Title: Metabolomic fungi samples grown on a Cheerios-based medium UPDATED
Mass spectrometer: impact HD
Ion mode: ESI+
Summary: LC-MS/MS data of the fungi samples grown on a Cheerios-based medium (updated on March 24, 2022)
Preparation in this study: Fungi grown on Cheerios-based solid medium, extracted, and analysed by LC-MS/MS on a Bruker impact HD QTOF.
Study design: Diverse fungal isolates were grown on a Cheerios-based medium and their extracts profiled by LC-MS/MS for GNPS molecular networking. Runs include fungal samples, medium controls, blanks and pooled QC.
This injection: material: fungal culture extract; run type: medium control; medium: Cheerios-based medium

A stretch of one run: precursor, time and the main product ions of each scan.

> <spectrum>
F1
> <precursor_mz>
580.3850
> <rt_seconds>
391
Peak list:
123.0417 (4)
202.1217 (8)
228.1015 (6)
246.1127 (4)
274.1099 (3)
302.1747 (23)
303.1810 (5)
304.1895 (5)
308.1839 (4)
330.1691 (15)
331.1746 (3)
348.1828 (12)
362.2326 (17)
363.2369 (5)
376.2497 (8)
404.2436 (28)
405.2487 (8)
422.2575 (5)
478.3156 (22)
479.3188 (5)
524.3209 (12)
580.3848 (100)

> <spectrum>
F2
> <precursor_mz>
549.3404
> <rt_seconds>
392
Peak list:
133.0648 (4)
161.0594 (12)
167.0711 (5)
179.0702 (12)
183.0643 (5)
185.0793 (7)
189.0534 (6)
193.0837 (4)
197.0794 (4)
207.0635 (19)
225.0751 (47)
226.0800 (6)
281.1383 (6)
377.1928 (13)
378.1964 (4)
433.2537 (8)
437.2148 (11)
439.2323 (4)
489.3191 (33)
490.3237 (13)
491.3300 (8)
549.3401 (100)

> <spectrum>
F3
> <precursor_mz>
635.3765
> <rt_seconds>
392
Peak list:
123.0408 (14)
197.0784 (10)
205.0856 (10)
209.0791 (10)
233.0800 (16)
237.1114 (9)
244.1346 (8)
251.0913 (44)
253.1036 (10)
255.1202 (8)
293.1727 (17)
295.1505 (9)
308.1517 (9)
329.1576 (8)
463.2411 (9)
520.2894 (9)
572.3945 (20)
573.3960 (9)
575.3544 (13)
632.4147 (100)
633.4200 (53)
635.3762 (45)

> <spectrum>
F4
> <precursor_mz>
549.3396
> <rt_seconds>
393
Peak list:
123.0407 (8)
133.0654 (7)
137.0564 (11)
139.0739 (15)
167.0704 (23)
179.0684 (18)
183.0663 (8)
185.0800 (33)
197.0794 (12)
207.0641 (16)
225.0752 (43)
226.0764 (7)
377.1947 (10)
379.2098 (12)
434.2536 (10)
437.2214 (11)
489.3184 (26)
490.3210 (8)
491.3326 (18)
546.3789 (46)
547.3811 (32)
549.3400 (100)

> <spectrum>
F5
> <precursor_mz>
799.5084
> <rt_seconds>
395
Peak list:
123.0407 (4)
151.0720 (4)
181.0823 (2)
184.0733 (2)
197.0792 (2)
209.0793 (2)
219.1240 (2)
223.0932 (2)
237.1110 (2)
253.1058 (2)
266.1494 (2)
279.1573 (9)
360.2146 (3)
369.1889 (2)
407.2417 (29)
408.2441 (6)
488.2992 (24)
489.3007 (5)
490.3049 (2)
663.4070 (14)
664.4105 (6)
799.5088 (100)

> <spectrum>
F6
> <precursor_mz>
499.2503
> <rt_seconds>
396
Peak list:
123.0411 (96)
137.0578 (47)
139.0738 (20)
163.0719 (17)
177.0886 (26)
181.0832 (100)
183.0620 (17)
193.1217 (19)
195.0990 (43)
197.0782 (22)
209.0805 (43)
221.1168 (18)
223.0922 (39)
235.1283 (20)
237.1102 (38)
251.1259 (19)
253.1040 (26)
255.1202 (46)
269.1349 (23)
295.1522 (35)
497.2318 (19)
497.2782 (19)

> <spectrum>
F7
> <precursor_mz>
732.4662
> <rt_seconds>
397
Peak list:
346.1665 (1)
602.3292 (1)
620.3376 (1)
670.4281 (1)
671.4338 (1)
676.4031 (5)
677.4049 (2)
730.4512 (12)
732.4659 (100)

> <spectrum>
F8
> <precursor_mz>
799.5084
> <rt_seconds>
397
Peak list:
123.0413 (4)
137.0554 (4)
179.1039 (3)
181.0831 (4)
184.0743 (3)
195.0996 (3)
197.0783 (3)
209.0783 (3)
219.1227 (4)
223.0934 (3)
237.1099 (4)
253.1046 (4)
255.1208 (3)
407.2406 (37)
408.2425 (10)
488.2971 (27)
489.2986 (8)
578.3510 (5)
663.4089 (11)
664.4202 (5)
732.4639 (3)
799.5096 (100)

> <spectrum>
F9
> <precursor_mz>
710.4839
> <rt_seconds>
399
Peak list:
256.1296 (19)
284.1277 (84)
285.1319 (16)
286.1423 (43)
302.1382 (75)
304.1548 (13)
312.1239 (32)
314.1373 (17)
330.1335 (100)
331.1373 (16)
332.1461 (19)
348.1444 (58)
349.1478 (16)
358.1286 (28)
358.2010 (25)
374.1233 (29)
376.1384 (76)
377.1432 (20)
386.1957 (62)
387.1996 (18)
394.1492 (25)
404.2057 (26)

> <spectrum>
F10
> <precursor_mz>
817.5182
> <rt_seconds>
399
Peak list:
123.0410 (5)
137.0563 (2)
181.0844 (3)
193.0840 (2)
195.0985 (2)
197.0775 (2)
209.0776 (2)
223.0947 (1)
237.1040 (2)
253.1040 (2)
255.1183 (2)
267.1210 (2)
269.1349 (2)
311.1420 (2)
381.1855 (2)
443.2262 (2)
459.2233 (1)
558.3774 (2)
560.3946 (2)
757.4949 (2)
761.4579 (3)
817.5193 (100)

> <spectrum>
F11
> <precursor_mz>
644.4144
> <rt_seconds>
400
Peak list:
123.0408 (10)
181.0823 (8)
209.0780 (9)
223.0977 (18)
255.1192 (12)
260.1269 (8)
262.1443 (8)
277.1431 (17)
278.1388 (9)
280.1562 (16)
329.1546 (8)
341.1584 (8)
472.2665 (15)
474.2816 (10)
477.3190 (23)
478.3187 (12)
532.2902 (10)
534.3049 (12)
584.3921 (24)
586.4053 (26)
641.4485 (8)
644.4133 (100)

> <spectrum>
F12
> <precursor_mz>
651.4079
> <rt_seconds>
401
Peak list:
121.0619 (2)
123.0414 (4)
137.0576 (3)
193.0816 (2)
195.1004 (2)
197.0788 (2)
205.0857 (6)
207.1031 (2)
223.0973 (10)
224.0984 (3)
265.1045 (2)
279.0880 (3)
279.1573 (2)
283.1165 (2)
396.2727 (3)
588.4142 (3)
590.4065 (6)
593.3307 (5)
595.3461 (8)
648.4355 (8)
649.3931 (52)
651.4081 (100)

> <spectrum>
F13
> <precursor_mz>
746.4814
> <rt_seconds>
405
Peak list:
123.0406 (3)
318.1707 (3)
663.4952 (3)
684.4447 (2)
685.4724 (6)
688.4067 (4)
690.4158 (5)
744.4662 (73)
746.4810 (100)

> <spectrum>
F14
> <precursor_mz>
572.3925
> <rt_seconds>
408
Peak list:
123.0404 (1)
174.1276 (1)
175.1115 (2)
202.1216 (10)
203.1255 (2)
220.1336 (5)
221.1179 (1)
230.1163 (3)
248.1284 (18)
249.1309 (3)
266.1389 (16)
267.1417 (2)
288.1202 (4)
317.1719 (3)
348.1425 (4)
400.2465 (11)
401.2493 (3)
460.2678 (21)
461.2708 (6)
512.3721 (15)
513.3749 (5)
572.3929 (100)

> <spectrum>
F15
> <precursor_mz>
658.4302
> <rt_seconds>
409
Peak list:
123.0415 (19)
137.0561 (11)
179.0691 (8)
181.0817 (10)
195.0979 (7)
197.0789 (8)
209.0776 (12)
237.1078 (10)
251.1249 (9)
255.1198 (10)
274.1447 (13)
292.1545 (9)
295.1465 (7)
313.1621 (11)
327.1435 (7)
329.1596 (9)
341.1576 (12)
486.2847 (7)
546.3018 (9)
598.4059 (20)
599.4157 (8)
658.4292 (100)

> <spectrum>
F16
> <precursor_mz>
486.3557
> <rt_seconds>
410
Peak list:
121.0626 (2)
123.0418 (8)
137.0539 (2)
165.0519 (2)
179.1028 (3)
181.0831 (4)
195.0971 (3)
197.0787 (3)
207.0941 (2)
209.0793 (7)
223.0959 (3)
237.1093 (2)
255.1232 (1)
262.1051 (7)
267.1183 (2)
283.1158 (2)
295.1545 (3)
353.1951 (2)
374.2307 (33)
375.2329 (9)
483.2527 (1)
486.3569 (100)

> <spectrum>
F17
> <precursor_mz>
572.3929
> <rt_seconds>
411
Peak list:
123.0405 (100)
137.0575 (45)
177.0875 (31)
179.0691 (24)
181.0836 (66)
183.0611 (22)
193.0815 (30)
195.0988 (60)
197.0769 (49)
209.0778 (22)
223.0954 (23)
237.1113 (59)
247.1041 (24)
249.1147 (23)
251.1245 (30)
253.1098 (25)
255.1208 (64)
267.1192 (24)
295.1491 (41)
329.1541 (50)
461.2957 (56)
572.3974 (55)

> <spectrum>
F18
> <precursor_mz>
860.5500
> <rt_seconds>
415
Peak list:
123.0407 (1)
181.0842 (1)
209.0780 (1)
804.4858 (3)
805.4915 (2)
858.5339 (7)
860.5498 (100)

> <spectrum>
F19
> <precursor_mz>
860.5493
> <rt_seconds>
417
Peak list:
137.0571 (1)
197.0788 (1)
255.1184 (1)
804.4850 (3)
805.4905 (1)
858.5342 (16)
860.5488 (100)

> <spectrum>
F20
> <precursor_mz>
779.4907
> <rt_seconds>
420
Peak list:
123.0398 (3)
137.0557 (2)
197.0775 (3)
209.0783 (2)
223.0939 (3)
237.1085 (2)
249.1142 (2)
255.1196 (3)
267.1208 (2)
277.1067 (3)
295.1163 (4)
351.1790 (2)
385.1830 (2)
403.1939 (2)
721.4039 (2)
723.4287 (4)
724.4343 (2)
775.5184 (2)
776.5204 (3)
777.3929 (3)
777.4753 (50)
779.4897 (100)

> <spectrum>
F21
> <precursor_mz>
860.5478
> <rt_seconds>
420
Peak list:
123.0403 (5)
137.0563 (3)
181.0839 (5)
193.0825 (3)
195.0986 (7)
197.0796 (3)
209.0762 (6)
223.0961 (3)
237.1106 (3)
253.1063 (4)
255.1194 (3)
283.1166 (4)
295.1549 (3)
311.1471 (2)
385.1838 (4)
415.1778 (3)
471.2279 (4)
527.2957 (3)
800.5206 (3)
804.4785 (4)
858.5330 (14)
860.5496 (100)

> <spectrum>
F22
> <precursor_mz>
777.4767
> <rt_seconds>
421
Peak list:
123.0400 (3)
137.0556 (2)
181.0849 (2)
195.0957 (2)
197.0787 (3)
209.0769 (3)
237.1097 (2)
255.1180 (4)
269.1359 (2)
277.1066 (5)
295.1186 (4)
329.1568 (3)
334.1657 (3)
351.1766 (2)
352.1750 (2)
714.4913 (5)
715.4944 (4)
721.4175 (5)
723.4276 (3)
774.5136 (29)
775.5164 (21)
777.4766 (100)

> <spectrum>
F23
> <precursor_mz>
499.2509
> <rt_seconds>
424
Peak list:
121.0609 (36)
123.0411 (100)
137.0581 (48)
165.0517 (24)
179.0674 (32)
181.0833 (73)
193.0849 (30)
195.0998 (39)
197.0773 (35)
209.0776 (49)
223.0952 (34)
235.1317 (26)
237.1096 (53)
239.1249 (27)
251.1260 (26)
253.1044 (27)
255.1206 (36)
295.1520 (23)
311.1480 (28)
369.1867 (28)
497.2681 (31)
499.2521 (30)

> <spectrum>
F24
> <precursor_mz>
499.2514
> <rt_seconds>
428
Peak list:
121.0627 (24)
123.0416 (100)
137.0553 (37)
177.0881 (19)
179.0680 (18)
181.0822 (77)
193.0818 (18)
195.0992 (40)
197.0766 (28)
207.0977 (19)
209.0780 (26)
223.0929 (28)
235.1279 (25)
237.1095 (46)
239.0895 (20)
251.1248 (30)
253.1438 (15)
255.1219 (24)
267.1220 (18)
293.1371 (15)
295.1523 (25)
309.1680 (19)

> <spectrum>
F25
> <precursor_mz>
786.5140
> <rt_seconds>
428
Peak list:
123.0404 (5)
137.0571 (4)
195.0996 (4)
209.0776 (3)
237.1096 (3)
254.1532 (3)
255.1174 (3)
300.1607 (7)
318.1698 (4)
328.1570 (3)
346.1630 (14)
347.1654 (4)
364.1757 (5)
399.1974 (3)
415.1945 (3)
614.3664 (4)
666.4652 (3)
674.3928 (3)
726.4911 (13)
727.5012 (8)
728.5204 (3)
786.5131 (100)

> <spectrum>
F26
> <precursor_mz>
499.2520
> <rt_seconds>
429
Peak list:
121.0613 (19)
123.0414 (100)
137.0569 (43)
163.0733 (26)
177.0882 (31)
179.0699 (19)
181.0821 (56)
193.0831 (21)
195.0997 (55)
197.0770 (21)
209.0760 (25)
221.1139 (22)
223.0940 (30)
235.1303 (25)
237.1084 (41)
239.0876 (20)
251.1277 (20)
253.1049 (26)
255.1193 (37)
267.1219 (19)
295.1500 (33)
309.1646 (27)

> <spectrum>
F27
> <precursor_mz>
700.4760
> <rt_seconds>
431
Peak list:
123.0411 (10)
137.0562 (5)
181.0836 (5)
195.0968 (4)
209.0787 (5)
223.0921 (3)
237.1123 (4)
255.1207 (4)
256.1324 (3)
274.1418 (6)
302.1386 (4)
320.1481 (14)
321.1532 (4)
329.1559 (4)
341.1563 (4)
385.1851 (3)
397.1856 (4)
528.3311 (8)
588.3538 (8)
640.4565 (15)
641.4589 (8)
700.4767 (100)

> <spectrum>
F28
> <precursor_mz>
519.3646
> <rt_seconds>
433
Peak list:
123.0416 (14)
137.0572 (8)
153.0515 (5)
181.0822 (10)
195.0984 (7)
197.0771 (6)
209.0804 (5)
235.1314 (5)
237.1100 (9)
253.1423 (5)
255.1199 (13)
279.1184 (4)
293.1318 (6)
295.1170 (5)
407.2404 (18)
408.2437 (5)
459.3439 (6)
516.4446 (9)
517.2731 (8)
517.3715 (67)
517.4506 (9)
519.3644 (100)

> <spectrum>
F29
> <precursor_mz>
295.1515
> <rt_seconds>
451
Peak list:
121.0636 (8)
121.0896 (9)
123.0403 (18)
123.0796 (8)
137.0565 (13)
163.0728 (12)
165.0547 (10)
165.0868 (12)
179.0678 (67)
195.0962 (24)
205.0792 (9)
221.0818 (10)
221.1115 (11)
223.0953 (9)
235.0928 (19)
235.1342 (11)
236.1336 (9)
237.1099 (100)
238.1091 (8)
293.1338 (39)
293.1719 (28)
295.1521 (48)

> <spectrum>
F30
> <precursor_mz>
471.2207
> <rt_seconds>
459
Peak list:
121.0614 (40)
123.0407 (79)
137.0570 (57)
177.0898 (16)
179.1038 (28)
181.0819 (86)
193.0861 (19)
195.0975 (35)
197.0788 (45)
207.1011 (21)
209.0779 (100)
210.0802 (21)
223.0941 (41)
237.1112 (30)
251.1263 (18)
255.1194 (24)
267.1198 (57)
268.1222 (21)
281.1367 (29)
283.1111 (22)
469.2410 (24)
471.2257 (22)

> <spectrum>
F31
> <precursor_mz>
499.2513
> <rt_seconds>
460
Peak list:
121.0628 (56)
123.0405 (93)
137.0572 (68)
179.0668 (30)
179.1029 (30)
181.0826 (100)
183.0640 (35)
195.1002 (55)
197.0784 (56)
209.0771 (40)
211.0970 (27)
223.0930 (28)
235.1309 (26)
237.1113 (77)
239.0889 (23)
251.1278 (25)
253.1403 (46)
255.1197 (37)
293.1732 (25)
369.1844 (33)
497.2675 (23)
499.2521 (26)

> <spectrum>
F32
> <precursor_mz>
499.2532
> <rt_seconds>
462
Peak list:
121.0620 (32)
123.0413 (100)
137.0560 (38)
177.0884 (29)
179.0688 (27)
179.1033 (37)
181.0834 (72)
183.0644 (33)
193.0832 (34)
195.1007 (59)
197.0786 (24)
209.0796 (52)
223.0940 (27)
235.1303 (32)
237.1084 (54)
251.1267 (30)
253.1039 (33)
255.1209 (46)
267.1233 (34)
295.1555 (47)
497.2719 (30)
499.2468 (24)

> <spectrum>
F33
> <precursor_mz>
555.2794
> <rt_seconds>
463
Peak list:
122.0965 (24)
123.0407 (65)
137.0578 (51)
179.0676 (35)
181.0832 (100)
193.0827 (29)
195.0993 (35)
197.0780 (33)
209.0804 (54)
221.1190 (25)
235.1318 (27)
237.1111 (53)
251.1260 (42)
253.1047 (25)
255.1198 (34)
267.1194 (29)
293.1351 (25)
295.1148 (29)
295.1511 (34)
309.1628 (26)
311.1492 (37)
555.2766 (27)

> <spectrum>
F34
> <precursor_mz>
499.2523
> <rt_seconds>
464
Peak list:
121.0609 (33)
123.0415 (100)
124.0476 (23)
137.0561 (45)
177.0886 (23)
179.0673 (29)
179.1050 (23)
181.0836 (69)
193.0828 (24)
195.1005 (25)
197.0790 (46)
209.0781 (37)
223.0954 (28)
235.1293 (40)
237.1096 (61)
253.1057 (30)
255.1217 (47)
267.1200 (26)
293.1393 (25)
295.1499 (24)
309.1715 (30)
499.2563 (37)

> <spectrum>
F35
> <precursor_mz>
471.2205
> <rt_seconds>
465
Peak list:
123.0407 (70)
125.0179 (21)
137.0564 (25)
179.0668 (23)
181.0838 (41)
183.0635 (27)
193.0822 (27)
195.0968 (37)
197.0780 (32)
207.1003 (24)
209.0775 (100)
210.0842 (23)
221.1166 (27)
223.0929 (26)
237.1083 (28)
239.0864 (21)
251.1231 (21)
255.1203 (45)
267.1210 (41)
279.1229 (21)
281.1355 (41)
469.2376 (35)

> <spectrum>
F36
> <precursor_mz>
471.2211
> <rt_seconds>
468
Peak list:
121.0618 (51)
123.0417 (100)
135.0780 (23)
137.0542 (28)
165.0513 (23)
179.0652 (24)
181.0813 (67)
183.0618 (45)
197.0785 (57)
205.0852 (26)
207.0969 (30)
209.0797 (88)
221.0822 (23)
221.1122 (41)
255.1199 (27)
265.1084 (25)
267.1192 (58)
269.1357 (29)
281.1382 (30)
325.1638 (46)
341.1588 (25)
469.2368 (24)

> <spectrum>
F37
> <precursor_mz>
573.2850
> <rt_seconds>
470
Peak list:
123.0400 (100)
137.0577 (35)
153.0525 (27)
177.0859 (26)
179.0664 (29)
181.0830 (76)
183.0630 (36)
193.0841 (28)
195.0975 (34)
197.0764 (72)
209.0781 (30)
235.1288 (26)
237.1067 (32)
253.1033 (40)
253.1396 (35)
255.1192 (53)
267.1190 (30)
295.1505 (45)
313.1604 (33)
329.1563 (45)
571.4707 (32)
573.2831 (32)

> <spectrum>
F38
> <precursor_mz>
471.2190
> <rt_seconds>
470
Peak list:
123.0407 (100)
137.0555 (62)
163.0744 (31)
165.0519 (36)
179.0697 (58)
179.1037 (34)
181.0808 (36)
183.0639 (31)
195.0986 (34)
196.1008 (33)
197.0772 (53)
209.0772 (95)
223.0936 (62)
237.1099 (42)
255.1171 (46)
267.1186 (70)
268.1241 (31)
281.1361 (29)
283.1131 (34)
311.1490 (33)
469.2444 (57)
471.2135 (34)

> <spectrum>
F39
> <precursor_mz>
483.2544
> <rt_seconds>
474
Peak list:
121.0610 (36)
122.0956 (29)
123.0413 (78)
137.0566 (72)
164.0811 (31)
179.1036 (30)
181.0835 (100)
193.0847 (55)
197.0749 (32)
209.0777 (51)
221.1147 (36)
223.0922 (38)
235.1302 (48)
237.1082 (77)
239.1245 (25)
277.1390 (26)
279.1178 (31)
293.1748 (32)
295.1536 (53)
351.1757 (29)
481.2472 (35)
481.2769 (44)

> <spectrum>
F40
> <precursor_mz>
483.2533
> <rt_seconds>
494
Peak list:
121.0611 (26)
123.0420 (100)
165.0511 (23)
179.0686 (25)
179.1021 (21)
181.0835 (57)
183.0645 (22)
195.0975 (39)
209.0783 (46)
221.1157 (18)
223.0957 (32)
235.1310 (39)
237.1115 (44)
251.1240 (25)
253.1052 (27)
253.1375 (21)
255.1204 (27)
267.1212 (29)
277.1425 (23)
295.1494 (26)
481.2419 (20)
481.2690 (31)

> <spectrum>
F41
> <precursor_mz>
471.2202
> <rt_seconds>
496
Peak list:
121.0620 (30)
123.0411 (94)
137.0575 (69)
179.0663 (30)
181.0839 (39)
183.0643 (24)
193.0842 (60)
197.0782 (24)
209.0780 (100)
211.0935 (26)
211.1294 (24)
223.0962 (47)
237.1137 (50)
251.1251 (37)
255.1239 (35)
265.1030 (25)
267.1197 (54)
277.1400 (25)
281.1349 (45)
283.1147 (33)
341.1619 (33)
469.2766 (24)

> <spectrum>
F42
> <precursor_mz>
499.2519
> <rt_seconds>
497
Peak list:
121.0612 (21)
123.0413 (100)
137.0574 (52)
177.0891 (16)
181.0842 (70)
193.0839 (21)
195.0985 (49)
197.0769 (32)
209.0799 (32)
223.0946 (30)
235.1304 (21)
237.1115 (53)
239.0891 (15)
251.0934 (18)
251.1258 (37)
253.1011 (16)
255.1210 (29)
267.1200 (19)
295.1509 (40)
311.1509 (16)
369.1846 (26)
499.2471 (20)

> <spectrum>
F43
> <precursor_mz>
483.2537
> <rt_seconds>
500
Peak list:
121.0617 (26)
122.0953 (31)
123.0411 (100)
137.0564 (37)
164.0792 (20)
165.0502 (25)
177.0881 (27)
179.1044 (20)
181.0827 (67)
183.0639 (19)
193.0849 (27)
195.0984 (32)
209.0786 (37)
223.0950 (44)
235.1318 (26)
237.1090 (79)
251.1231 (27)
255.1185 (23)
277.1418 (26)
281.1362 (24)
295.1514 (38)
481.2432 (33)

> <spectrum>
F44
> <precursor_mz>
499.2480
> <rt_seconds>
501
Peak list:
123.0402 (100)
137.0543 (41)
164.0797 (20)
179.0661 (23)
179.1026 (21)
181.0828 (54)
183.0622 (21)
193.0824 (20)
195.0987 (29)
197.0754 (33)
209.0754 (55)
223.0894 (29)
237.1083 (58)
251.0878 (27)
251.1255 (32)
253.1379 (33)
255.1175 (54)
267.1178 (45)
283.1118 (21)
295.1505 (29)
309.1669 (25)
497.2643 (26)

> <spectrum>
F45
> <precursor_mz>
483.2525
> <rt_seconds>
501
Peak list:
121.0608 (52)
122.0960 (39)
123.0397 (95)
137.0578 (37)
177.0900 (32)
179.0672 (41)
181.0818 (76)
195.0988 (78)
209.0770 (100)
221.1115 (31)
223.0949 (43)
235.1356 (32)
237.1069 (87)
251.1229 (32)
253.1040 (34)
267.1186 (39)
277.1404 (31)
279.1176 (31)
283.1158 (34)
295.1495 (57)
353.1902 (31)
481.2747 (35)

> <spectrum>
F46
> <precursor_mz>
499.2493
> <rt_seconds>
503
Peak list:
121.0612 (26)
123.0402 (100)
137.0556 (63)
177.0885 (25)
179.0668 (27)
181.0826 (77)
183.0581 (22)
195.0985 (65)
197.0768 (51)
209.0770 (37)
223.0939 (41)
235.1300 (28)
237.1085 (50)
251.1231 (26)
253.1037 (24)
255.1181 (60)
267.1212 (23)
295.1535 (38)
309.1338 (24)
309.1673 (29)
497.2675 (31)
499.2532 (24)

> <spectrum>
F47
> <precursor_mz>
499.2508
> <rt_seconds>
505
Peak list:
123.0400 (100)
137.0573 (37)
165.0518 (26)
179.0678 (35)
181.0832 (69)
183.0624 (38)
193.0850 (23)
195.0984 (40)
197.0761 (27)
209.0775 (28)
211.0941 (19)
223.0951 (28)
235.1316 (20)
237.1102 (48)
251.1243 (34)
253.1053 (25)
255.1199 (33)
293.1359 (20)
295.1481 (26)
367.1727 (36)
369.1863 (22)
499.2520 (23)

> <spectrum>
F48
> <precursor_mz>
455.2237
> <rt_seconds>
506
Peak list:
121.0609 (29)
123.0406 (100)
137.0565 (62)
165.0513 (38)
179.1031 (27)
181.0839 (74)
183.0613 (33)
191.0635 (32)
193.0831 (52)
195.1011 (34)
197.0771 (42)
207.0995 (29)
209.0767 (85)
211.0947 (25)
223.0933 (40)
237.1114 (48)
267.1234 (34)
295.1518 (30)
325.1621 (49)
453.2058 (34)
453.2484 (31)
455.2282 (53)

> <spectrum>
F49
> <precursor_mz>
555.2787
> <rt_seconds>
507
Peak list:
122.0954 (25)
123.0409 (100)
137.0564 (30)
179.0680 (32)
181.0838 (42)
195.0992 (46)
197.0791 (35)
209.0784 (38)
223.0934 (29)
235.1287 (29)
237.1096 (59)
239.0891 (27)
253.1080 (28)
253.1447 (26)
255.1212 (25)
267.1200 (30)
293.1339 (31)
295.1511 (53)
309.1669 (28)
311.1474 (32)
313.1608 (25)
553.4778 (35)

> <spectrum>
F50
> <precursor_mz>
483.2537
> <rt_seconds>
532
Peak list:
122.0967 (64)
123.0405 (81)
137.0569 (48)
177.0878 (49)
179.0696 (39)
181.0814 (84)
193.0828 (43)
195.0980 (39)
197.0789 (31)
209.0770 (53)
221.1132 (44)
223.0914 (66)
235.1321 (30)
237.1097 (100)
238.1140 (35)
251.1248 (49)
253.1050 (39)
253.1395 (29)
295.1516 (62)
353.1930 (31)
481.2413 (36)
483.2565 (36)

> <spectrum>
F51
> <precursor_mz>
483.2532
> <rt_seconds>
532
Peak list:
121.0620 (39)
123.0404 (100)
124.0444 (23)
137.0558 (23)
165.0510 (24)
179.0660 (23)
181.0808 (49)
193.0836 (45)
195.0958 (31)
197.0764 (27)
209.0764 (51)
221.1114 (25)
223.0926 (28)
235.0949 (32)
235.1307 (32)
237.1069 (60)
251.1220 (23)
253.1036 (24)
291.1563 (24)
295.1479 (33)
481.2658 (27)
483.2548 (41)

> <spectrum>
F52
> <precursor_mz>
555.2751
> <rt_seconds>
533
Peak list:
123.0403 (100)
137.0562 (57)
163.0731 (31)
179.0675 (32)
181.0836 (53)
183.0613 (23)
193.0818 (40)
195.0993 (30)
197.0797 (24)
209.0751 (42)
211.0904 (26)
223.0928 (34)
235.1336 (31)
237.1091 (46)
251.1222 (40)
253.1048 (24)
269.1361 (27)
295.1509 (57)
309.1267 (28)
309.1631 (34)
311.1473 (28)
313.1616 (27)

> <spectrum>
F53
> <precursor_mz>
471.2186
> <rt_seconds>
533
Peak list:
121.0613 (27)
123.0409 (100)
179.0664 (50)
181.0833 (49)
183.0612 (18)
193.0804 (22)
195.0997 (19)
197.0766 (26)
207.1002 (30)
209.0771 (88)
211.0929 (27)
223.0948 (49)
225.0706 (23)
237.1067 (43)
251.0884 (26)
251.1247 (23)
253.1047 (20)
255.1167 (33)
265.1038 (22)
267.1200 (32)
281.1335 (21)
469.2396 (35)

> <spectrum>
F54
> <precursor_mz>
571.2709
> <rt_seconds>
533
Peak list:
123.0406 (100)
137.0561 (45)
181.0810 (42)
193.0823 (25)
195.0985 (42)
197.0787 (56)
209.0769 (34)
221.1142 (24)
223.0936 (23)
237.1083 (44)
239.1256 (26)
251.1275 (26)
253.1396 (29)
255.1208 (28)
267.1175 (30)
269.1381 (22)
295.1501 (35)
313.1609 (23)
323.1475 (23)
329.1596 (42)
568.4968 (34)
569.2929 (26)

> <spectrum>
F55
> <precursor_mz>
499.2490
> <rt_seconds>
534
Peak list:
121.0607 (27)
123.0403 (100)
137.0551 (36)
165.0517 (23)
177.0885 (21)
179.0676 (41)
179.1020 (26)
181.0811 (88)
183.0622 (20)
193.0826 (39)
195.0964 (50)
197.0786 (56)
209.0779 (36)
223.0923 (37)
235.1304 (26)
237.1083 (45)
251.1239 (21)
255.1209 (37)
267.1169 (19)
295.1483 (20)
497.2317 (19)
499.2485 (20)

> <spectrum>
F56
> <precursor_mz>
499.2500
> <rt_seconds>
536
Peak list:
121.0614 (31)
123.0402 (100)
137.0554 (43)
165.0519 (20)
177.0883 (24)
179.0665 (41)
181.0826 (87)
183.0619 (24)
195.0985 (63)
197.0765 (29)
209.0775 (35)
223.0930 (31)
235.1310 (22)
237.1097 (52)
251.1234 (39)
253.1031 (32)
255.1178 (34)
267.1208 (29)
295.1518 (46)
325.1608 (22)
497.2657 (26)
499.2480 (31)

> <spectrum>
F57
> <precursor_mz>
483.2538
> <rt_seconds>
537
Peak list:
121.0633 (32)
122.0955 (35)
123.0408 (100)
137.0562 (30)
177.0848 (32)
179.0673 (36)
181.0833 (92)
195.0982 (48)
209.0768 (43)
223.0946 (49)
235.1283 (53)
237.1105 (91)
253.1036 (30)
255.1186 (35)
265.1051 (30)
267.1218 (49)
279.1167 (27)
293.1341 (39)
293.1691 (30)
295.1495 (58)
481.2413 (25)
481.2761 (35)

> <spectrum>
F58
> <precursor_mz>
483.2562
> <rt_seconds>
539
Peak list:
121.0626 (35)
123.0408 (91)
137.0574 (24)
138.0634 (24)
163.0713 (24)
164.0803 (23)
177.0890 (22)
179.0682 (38)
179.1054 (37)
181.0853 (100)
183.0635 (22)
193.0811 (47)
195.0959 (42)
209.0766 (33)
223.0944 (60)
235.1301 (37)
237.1110 (45)
251.1235 (23)
277.1422 (45)
295.1531 (50)
481.2434 (37)
483.2612 (48)

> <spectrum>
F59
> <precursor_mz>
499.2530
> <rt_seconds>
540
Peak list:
123.0405 (100)
137.0568 (50)
163.0729 (21)
179.0691 (26)
179.1041 (17)
181.0832 (62)
195.1000 (38)
197.0791 (33)
209.0791 (23)
223.0925 (31)
237.1087 (38)
239.0897 (23)
239.1251 (19)
251.1246 (18)
253.1048 (37)
253.1400 (25)
255.1204 (43)
267.1240 (34)
295.1538 (23)
311.1487 (20)
497.2674 (19)
499.2463 (19)

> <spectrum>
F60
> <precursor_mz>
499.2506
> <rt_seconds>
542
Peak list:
123.0405 (100)
137.0576 (76)
139.0717 (24)
177.0879 (27)
179.0674 (35)
181.0832 (84)
183.0627 (22)
195.0995 (35)
197.0779 (31)
209.0785 (40)
223.0954 (31)
235.1307 (24)
237.1094 (52)
237.1458 (22)
251.0917 (22)
253.1028 (34)
255.1204 (39)
267.1183 (31)
269.1365 (25)
295.1507 (33)
309.1681 (22)
497.2701 (24)

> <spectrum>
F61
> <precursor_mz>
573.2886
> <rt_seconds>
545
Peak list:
121.0614 (32)
123.0405 (100)
137.0551 (57)
181.0825 (99)
183.0622 (38)
195.0981 (55)
197.0782 (61)
209.0781 (54)
211.0947 (39)
223.0935 (48)
237.1091 (73)
253.1064 (47)
255.1204 (57)
283.1181 (34)
295.1532 (46)
311.1429 (36)
313.1636 (31)
323.1496 (32)
329.1588 (55)
571.3116 (31)
571.5078 (32)
573.2947 (38)

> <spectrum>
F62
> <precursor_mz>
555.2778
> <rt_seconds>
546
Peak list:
123.0408 (100)
137.0555 (46)
179.0696 (37)
181.0828 (84)
183.0626 (26)
193.0832 (32)
195.0982 (33)
197.0765 (25)
209.0774 (41)
223.0930 (34)
235.1308 (32)
237.1085 (41)
251.1249 (34)
267.1208 (24)
277.1418 (28)
293.1360 (23)
295.1533 (44)
307.1528 (23)
311.1472 (39)
313.1628 (32)
553.2734 (30)
555.2797 (24)

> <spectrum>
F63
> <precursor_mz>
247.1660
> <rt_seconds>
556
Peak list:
83.0595 (4)
107.0591 (9)
124.0860 (100)
125.0894 (12)
148.0877 (19)
165.1115 (10)
189.1128 (4)
